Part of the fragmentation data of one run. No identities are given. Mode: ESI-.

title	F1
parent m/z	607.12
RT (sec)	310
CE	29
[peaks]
• "505.01","46"
• "518.88","138"
• "523.00","999"
• "537.05","676"
• "547.03","200"
• "565.13","336"

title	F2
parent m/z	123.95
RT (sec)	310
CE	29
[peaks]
• "59.69","46"
• "61.77","300"
• "79.62","351"
• "90.75","289"
• "96.80","48"
• "104.90","94"
• "123.94","999"

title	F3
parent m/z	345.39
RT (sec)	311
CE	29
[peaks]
• "313.19","999"
• "314.28","260"
• "331.29","269"
• "332.40","75"

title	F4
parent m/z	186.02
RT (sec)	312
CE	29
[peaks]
• "90.77","254"
• "91.83","269"
• "92.91","198"
• "110.78","81"
• "115.94","185"
• "116.97","127"
• "121.85","141"
• "122.81","162"
• "123.90","406"
• "124.90","521"
• "135.09","136"
• "135.86","111"
• "140.94","252"
• "145.90","183"
• "146.92","474"
• "147.83","556"
• "148.99","133"
• "154.99","159"
• "166.01","508"
• "166.81","999"
• "167.89","591"
• "186.07","148"

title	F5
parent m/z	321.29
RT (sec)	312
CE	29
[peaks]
• "165.13","70"
• "263.14","58"
• "277.24","174"
• "303.12","999"

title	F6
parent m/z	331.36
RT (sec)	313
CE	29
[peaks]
• "313.32","999"
• "314.28","227"
• "331.25","246"

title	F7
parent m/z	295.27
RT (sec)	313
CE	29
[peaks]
• "171.05","776"
• "172.04","49"
• "277.12","999"
• "278.18","123"

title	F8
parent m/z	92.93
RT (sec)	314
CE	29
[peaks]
• "59.92","1"
• "71.95","1"
• "72.91","1"
• "92.79","999"

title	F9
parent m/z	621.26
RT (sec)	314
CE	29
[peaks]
• "519.03","43"
• "537.02","999"
• "551.18","149"
• "560.98","79"
• "579.06","165"

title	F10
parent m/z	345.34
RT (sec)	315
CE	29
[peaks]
• "313.20","999"
• "314.25","239"
• "331.29","273"
• "332.26","79"

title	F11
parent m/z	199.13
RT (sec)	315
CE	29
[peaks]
• "180.86","16"
• "199.15","999"

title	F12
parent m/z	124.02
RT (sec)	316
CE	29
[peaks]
• "61.59","440"
• "78.70","49"
• "79.75","318"
• "80.96","34"
• "90.73","301"
• "104.98","95"
• "123.85","999"

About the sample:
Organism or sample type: Nicotiana tabacum
Run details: method: LC-MS negative ion mode, Thermo LTQ; strain: White Burley; material: leaf
Data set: M-CMV infected Nicotiana tabacum
Repository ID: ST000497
